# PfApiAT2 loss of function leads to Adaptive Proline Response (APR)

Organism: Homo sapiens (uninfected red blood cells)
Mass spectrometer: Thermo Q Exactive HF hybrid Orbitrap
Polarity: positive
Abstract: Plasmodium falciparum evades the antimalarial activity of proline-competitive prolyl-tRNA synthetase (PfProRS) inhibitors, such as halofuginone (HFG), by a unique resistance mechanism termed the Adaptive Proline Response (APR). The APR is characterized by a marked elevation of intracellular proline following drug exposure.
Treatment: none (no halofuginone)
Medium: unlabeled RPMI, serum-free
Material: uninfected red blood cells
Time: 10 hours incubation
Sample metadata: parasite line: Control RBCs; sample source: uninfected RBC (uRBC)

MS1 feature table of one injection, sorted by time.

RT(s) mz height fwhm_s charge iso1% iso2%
278 141.000 1.8e6 226 - - -
278 180.086 1.1e6 28 - - -
278 362.341 6.9e5 6 1 37 -
278 312.362 2.5e5 6 - - -
278 359.305 2.4e5 8 - - -
278 270.315 5.1e5 9 - - -
278 320.294 2.5e5 6 - - -
279 216.096 2.9e5 2 - - -
279 335.330 6.5e5 5 - - -
279 242.284 5.3e5 3 - - -
279 170.154 2.5e5 10 - - -
279 333.618 2.7e5 7 - - -
279 83.827 2.6e5 8 - - -
279 335.008 2.5e5 7 3 99 -
280 83.576 1.0e6 5 - - -
280 86.096 5.8e5 6 - - -
280 360.362 5.0e5 2 - - -
280 332.330 4.7e5 8 - - -
280 350.305 7.1e5 11 1 30 -
280 284.343 3.6e5 5 - - -
280 342.043 2.6e5 3 - - -
281 118.065 1.1e6 108 - - -
282 160.023 3.6e5 43 - - -
282 330.300 1.0e6 5 1 22 -
282 127.039 8.8e5 27 - - -
282 284.347 4.5e5 5 - - -
282 172.956 2.9e5 5 - - -
282 110.020 5.4e5 5 - - -
282 142.159 4.6e5 6 - - -
282 286.273 3.9e5 7 - - -
282 200.237 3.8e5 4 - - -
282 130.050 2.7e5 8 - - -
283 272.294 2.7e5 5 - - -
283 163.060 2.6e5 21 - - -
283 407.412 2.7e6 11 1 21 30
283 187.218 1.7e6 11 1 20 -
283 265.118 5.5e5 7 - - -
283 185.934 5.4e5 7 - - -
283 184.206 3.8e5 4 - - -
283 86.096 7.6e5 5 - - -
283 186.512 4.6e5 7 - - -
283 284.343 3.6e5 1 - - -
284 131.162 2.1e6 7 - - -
284 98.512 8.5e5 2 - - -
284 128.143 7.0e5 5 - - -
284 368.424 5.9e5 5 - - -
284 111.020 2.7e5 5 - - -
285 234.221 2.4e5 5 - - -
285 214.079 2.8e5 3 - - -
285 131.162 2.4e6 1 - - -
285 348.289 1.5e6 6 1 30 -
285 338.341 5.5e5 1 - - -
285 230.247 5.5e5 3 - - -
285 104.107 5.0e5 2 - - -
285 499.056 3.0e5 10 - - -
286 244.263 8.4e5 7 - - -
286 284.352 2.6e5 5 - - -
286 97.029 4.6e5 9 - - -
286 430.388 2.5e5 3 - - -
286 312.362 2.5e5 5 - - -
287 239.149 7.5e5 10 - - -
287 218.211 4.6e5 9 - - -
287 200.201 8.1e5 10 - - -
287 71.081 3.2e5 6 - - -
287 83.060 5.1e5 5 - - -
287 381.253 2.8e5 3 - - -
288 150.055 7.7e5 3 - - -
289 367.237 3.1e5 3 - - -
289 228.268 1.0e6 8 1 16 -
289 298.310 1.2e6 10 - - -
289 274.274 2.5e5 5 - - -
290 144.982 1.7e6 10 1 5 42
290 168.065 9.9e5 7 1 10 -
290 150.055 9.4e5 4 1 10 -
290 109.084 5.0e5 7 - - -
290 299.313 2.7e5 9 - - -
291 122.097 1.0e6 3 - - -
291 158.096 6.5e5 4 1 12 -
293 122.097 1.2e6 1 - - -
293 300.325 2.8e5 13 - - -
294 137.046 1.2e6 9 - - -
294 338.050 6.5e5 16 - - -
294 175.071 6.3e5 14 - - -
294 146.154 6.1e5 13 - - -
294 80.948 3.0e5 7 - - -
294 142.122 2.5e5 15 1 12 -
294 144.138 2.4e5 17 - - -
294 124.087 1.5e6 6 - - -
294 203.052 8.0e5 1 - - -
294 165.113 7.1e5 40 - - -
295 122.097 1.5e6 3 - - -
295 130.159 7.4e5 3 - - -
297 109.084 5.1e5 5 - - -
298 203.052 5.3e5 1 - - -
298 116.071 2.8e5 1 - - -
298 122.097 1.7e6 5 1 9 -
298 80.948 2.8e5 4 - - -
299 214.081 2.6e5 11 - - -
299 746.568 3.7e5 3 1 43 -
299 75.100 3.5e5 5 - - -
299 701.510 3.0e5 3 1 38 -
300 720.552 6.6e5 3 1 41 13
300 463.390 6.4e5 2 1 26 5
300 575.503 2.3e6 3 1 42 -
300 577.518 2.3e6 3 1 39 9
300 603.534 1.1e6 4 1 42 -
300 718.537 9.8e5 3 1 48 -
300 714.505 7.6e5 3 1 41 -
300 742.537 6.0e5 3 1 40 -
300 605.550 4.5e5 4 1 47 10
300 551.503 3.2e5 2 1 44 -
300 740.521 2.6e5 3 1 54 -
300 435.359 1.2e6 2 1 30 4
300 599.503 9.5e5 3 1 46 -
300 601.519 6.1e5 4 1 47 -
300 716.521 5.5e5 2 1 41 -
301 625.518 3.7e5 2 1 43 -
301 627.533 2.1e6 2 1 45 14
301 690.505 1.3e6 3 1 43 -
301 692.521 8.5e5 2 1 41 14
301 147.076 1.2e6 2 1 5 -
301 227.033 8.3e5 2 1 6 6
301 198.097 8.1e5 2 1 6 -
301 145.049 4.7e5 2 - - -
301 187.060 2.9e5 2 - - -
301 97.028 2.6e5 2 - - -
302 180.086 6.1e5 2 - - -
302 223.081 4.4e5 2 1 12 -
302 169.049 2.5e5 2 - - -
302 652.152 1.2e6 3 1 30 34
302 108.081 1.0e6 2 - - -
302 286.149 2.7e5 2 - - -
302 284.331 2.0e6 1 1 20 -
302 338.341 6.8e5 1 1 25 -
302 711.200 2.6e6 4 1 42 38
302 104.107 1.8e6 1 1 7 -
302 141.958 1.6e6 4 - - -
302 172.956 1.3e6 2 - - -
302 651.144 1.3e6 2 - - -
302 131.930 1.2e6 1 - - -
302 110.020 1.0e6 2 - - -
302 113.964 8.7e5 1 - - -
302 100.112 4.5e5 16 1 8 -
302 174.953 4.3e5 2 - - -
302 136.062 3.7e5 1 - - -
302 133.927 3.5e5 1 - - -
302 149.940 3.3e5 1 - - -
302 118.086 3.0e5 3 - - -
302 174.957 2.5e5 1 - - -
303 98.512 2.0e6 2 - - -
303 75.100 1.7e6 5 - - -
303 695.214 9.9e5 3 1 40 -
303 77.467 6.7e5 2 - - -
303 143.154 6.0e5 11 1 12 -
303 159.969 6.0e5 2 - - -
303 214.085 4.8e5 39 - - -
303 167.154 4.4e5 13 - - -
303 184.985 4.2e5 2 - - -
303 99.512 3.3e5 2 - - -
303 449.148 3.2e5 3 1 27 -
303 213.983 3.0e5 15 - - -
303 145.170 2.9e5 24 - - -
303 77.465 2.9e5 2 - - -
303 674.134 6.1e5 8 - - -
303 725.241 7.7e5 4 1 46 37
303 466.175 3.0e5 3 1 19 -
304 171.185 5.1e5 14 - - -
304 139.123 3.8e5 13 1 10 -
304 108.081 9.8e5 2 - - -
304 103.131 4.2e5 10 - - -
304 223.988 3.8e5 23 - - -
304 116.071 4.6e5 1 - - -
304 573.358 2.5e5 4 - - -
305 338.341 5.2e5 2 1 27 -
305 209.103 3.5e5 6 - - -
306 124.087 2.5e6 2 - - -
306 499.313 3.2e5 6 - - -
308 124.087 2.6e6 2 - - -
308 130.159 1.5e6 1 1 7 -
308 368.292 6.2e5 2 1 19 -
308 228.195 6.1e5 1 1 11 -
308 323.234 5.8e5 3 1 15 -
308 214.081 3.1e5 3 - - -
309 397.165 3.1e5 11 - - -
309 483.376 4.5e5 6 1 24 -
309 100.076 2.4e5 25 - - -
311 163.133 1.4e6 82 - - -
311 108.081 9.2e5 7 - - -
311 324.076 2.6e5 17 - - -
311 125.071 2.5e5 22 - - -
312 230.140 2.1e6 40 - - -
312 263.073 4.1e5 13 1 9 -
312 75.100 9.2e5 2 - - -
312 300.201 5.4e5 10 - - -
312 231.143 2.6e5 43 - - -
313 182.985 2.0e6 17 1 6 -
313 595.371 2.6e5 5 2 72 -
314 108.081 8.4e5 8 - - -
315 102.128 2.8e6 2 - - -
315 124.087 2.8e6 2 - - -
315 149.092 3.0e5 7 - - -
315 283.175 5.6e5 11 - - -
315 521.327 3.9e5 9 - - -
316 102.128 2.4e6 2 - - -
316 146.081 2.6e5 25 - - -
316 521.828 2.9e5 7 2 43 -
318 505.389 5.5e5 6 2 51 -
318 102.128 2.2e6 1 - - -
319 102.128 2.2e6 3 - - -
319 123.081 3.2e5 25 - - -
319 182.985 1.6e6 5 - - -
320 101.071 5.1e5 25 - - -
320 670.182 4.9e5 3 - - -
320 491.374 2.8e5 5 1 21 -
321 671.176 4.2e5 3 1 47 -
321 675.136 2.5e5 22 - - -
321 83.060 3.3e5 5 - - -
322 102.128 1.9e6 4 - - -
323 163.133 1.4e6 13 - - -
323 108.081 7.1e5 5 - - -
323 684.162 4.6e5 14 1 42 -
323 550.628 3.5e5 4 1 44 -
324 543.340 3.6e5 6 - - -
324 669.179 2.0e6 1 1 38 36
324 130.159 1.6e6 1 1 6 -
324 284.331 1.1e6 2 1 24 -
324 652.150 8.2e5 2 - - -
324 104.107 4.8e5 2 - - -
324 288.289 4.2e5 1 - - -
324 202.216 4.1e5 2 - - -
324 654.149 2.8e5 1 1 41 -
324 338.341 2.7e5 2 1 15 -
325 527.904 2.6e5 6 - - -
325 543.842 2.4e5 5 2 42 -
325 214.081 3.6e5 24 - - -
325 214.079 2.9e5 53 - - -
326 774.541 1.4e6 4 1 50 -
326 527.402 4.9e5 5 1 22 -
327 163.133 1.2e6 2 - - -
327 83.615 2.6e5 1 - - -
327 284.330 8.3e5 1 1 19 -
327 669.179 8.2e5 1 1 45 33
327 616.154 3.4e5 9 - - -
327 83.728 4.0e5 4 - - -
328 83.616 8.9e5 3 - - -
328 788.520 5.5e5 5 1 52 -
328 83.615 4.1e5 4 - - -
328 83.392 3.2e5 4 - - -
328 484.282 3.0e5 4 1 29 -
328 748.525 2.3e6 3 1 47 -
328 738.542 4.5e5 4 1 51 -
329 760.583 2.9e5 1 1 42 -
329 790.536 1.3e6 4 - - -
329 793.555 7.6e5 4 - - -
329 80.502 3.0e5 4 - - -
330 138.055 8.9e5 4 - - -
330 284.331 8.8e5 1 1 21 -
330 669.179 5.6e5 1 1 40 -
330 338.341 3.9e5 2 1 27 -
330 163.133 1.2e6 3 - - -
330 124.087 1.1e6 1 - - -
330 791.539 5.8e5 4 - - -
330 794.567 1.6e6 3 1 49 -
330 792.551 1.5e6 4 - - -
330 722.510 8.1e5 3 1 38 -
330 85.393 4.1e5 2 - - -
330 797.586 4.1e5 4 - - -
331 796.582 9.1e5 4 - - -
331 85.393 4.5e5 2 - - -
331 85.170 3.1e5 3 - - -
331 163.132 1.3e6 1 - - -
331 124.087 1.1e6 2 - - -
331 728.557 1.1e6 3 1 43 -
331 782.603 8.2e5 3 1 46 15
331 755.574 8.1e5 5 1 32 9
331 762.504 2.9e5 4 1 48 -
331 82.279 5.1e5 2 - - -
332 730.573 7.8e5 4 1 43 15
332 82.279 5.8e5 2 - - -
332 771.566 3.7e5 5 - - -
333 726.539 1.6e6 5 1 49 -
333 738.505 1.4e6 4 1 47 -
333 702.541 1.8e6 3 1 40 -
334 124.087 1.4e6 4 - - -
334 163.133 1.3e6 5 - - -
334 700.525 8.4e5 3 1 44 -
334 244.079 8.1e5 11 - - -
334 204.086 1.9e6 10 - - -
334 186.076 1.1e6 8 1 8 -
334 284.331 4.4e5 1 - - -
334 669.179 2.9e5 1 - - -
334 746.567 2.8e6 3 1 40 11
334 138.055 9.2e5 6 1 8 -
334 82.503 4.2e5 3 - - -
334 168.065 3.6e5 8 - - -
334 222.097 3.1e5 5 - - -
335 242.284 4.9e5 4 1 22 -
335 549.416 5.0e5 4 2 55 -
335 83.576 3.3e5 4 - - -
335 360.362 7.2e5 4 1 26 -
335 79.836 4.3e5 2 - - -
336 714.505 1.2e6 3 1 47 -
336 205.068 4.9e5 9 - - -
336 577.519 4.1e5 3 1 46 -
337 136.061 1.8e6 6 1 7 -
337 124.087 1.4e6 1 - - -
337 79.836 5.7e5 2 - - -
337 79.612 4.9e5 3 - - -
337 214.080 3.4e5 13 - - -
337 575.503 3.0e5 3 1 41 -
337 98.512 2.7e5 13 - - -
338 690.505 1.1e6 3 1 45 -
338 344.227 4.7e5 9 - - -
338 90.281 3.2e5 2 - - -
338 688.490 2.6e5 3 - - -
339 124.087 2.3e6 8 - - -
339 721.229 1.1e6 6 1 46 -
339 338.341 5.9e5 1 1 26 -
339 627.533 5.4e5 4 1 43 -
339 90.281 5.2e5 2 - - -
339 692.520 5.1e5 2 1 40 -
339 535.400 4.6e5 3 2 54 -
339 632.170 3.5e5 6 1 59 -
339 657.201 3.3e5 3 1 50 -
339 675.222 3.3e5 5 - - -
339 172.956 3.0e5 11 - - -
339 242.284 2.9e5 3 1 20 -
340 75.100 3.5e5 2 - - -
342 304.299 2.8e6 4 1 23 -
342 362.341 4.1e5 4 1 32 -
342 214.085 4.1e5 5 - - -
342 101.071 4.8e5 8 - - -
342 159.969 3.2e5 23 - - -
343 699.207 1.6e6 3 1 46 -
343 669.179 1.1e6 1 1 43 -
343 228.195 7.5e5 1 - - -
343 712.203 5.3e5 3 - - -
343 652.149 5.0e5 1 - - -
343 713.198 4.3e5 3 1 37 -
343 571.428 9.4e5 3 2 76 -
343 790.556 3.2e5 7 - - -
344 187.218 8.5e5 3 - - -
344 788.542 6.7e5 6 1 57 -
344 621.415 5.2e5 4 1 24 -
344 86.095 3.5e5 4 - - -
344 587.366 3.3e5 4 2 76 -
344 348.289 9.7e5 7 - - -
344 711.200 1.1e6 5 - - -
344 126.055 5.8e5 8 - - -
344 695.213 3.3e5 2 - - -
345 270.315 4.5e5 10 - - -
345 146.081 3.1e5 15 - - -
345 83.576 6.5e5 4 - - -
345 300.289 6.1e5 5 - - -
345 104.107 3.9e5 3 - - -
345 349.292 2.8e5 6 - - -
345 791.560 2.5e5 3 - - -
345 368.424 1.8e6 6 1 33 -
345 335.334 3.4e5 4 - - -
345 263.073 2.5e5 4 - - -
346 513.322 2.6e5 4 2 75 -
347 102.128 1.3e6 17 - - -
347 286.310 4.0e5 5 - - -
347 244.263 6.7e5 5 1 19 -
347 350.305 5.6e5 10 - - -
347 557.914 2.5e5 4 2 46 -
348 340.393 4.8e5 5 1 28 -
348 674.134 5.3e5 15 1 46 -
348 124.087 2.1e6 6 - - -
348 326.377 7.3e5 4 - - -
348 338.341 3.3e5 1 - - -
349 358.367 2.5e6 6 1 26 -
349 316.320 2.1e6 6 1 25 -
349 557.412 5.7e5 4 - - -
349 330.300 6.1e5 6 - - -
349 286.273 3.0e5 5 1 25 -
349 124.087 2.3e6 3 - - -
349 284.318 4.8e5 6 - - -
349 214.079 2.6e5 10 - - -
350 338.341 3.8e5 2 - - -
350 214.081 2.9e5 4 - - -
351 286.337 1.2e6 9 - - -
351 242.284 4.8e5 6 1 21 -
352 200.237 1.1e6 6 1 14 -
352 312.362 4.9e5 7 - - -
352 430.388 4.1e5 8 - - -
352 593.441 9.5e5 3 2 55 -
352 298.346 4.4e5 5 1 21 -
352 609.377 2.9e5 4 2 65 -
353 698.212 2.1e6 1 - - -
353 669.179 2.0e6 1 1 46 39
353 102.128 1.9e6 13 - - -
353 699.207 1.9e6 1 1 41 -
353 204.086 1.7e6 1 - - -
353 228.195 1.2e6 1 - - -
353 652.149 9.7e5 1 - - -
353 651.144 9.6e5 1 - - -
353 712.202 5.2e5 1 - - -
353 164.092 4.5e5 25 - - -
353 695.213 3.6e5 1 - - -
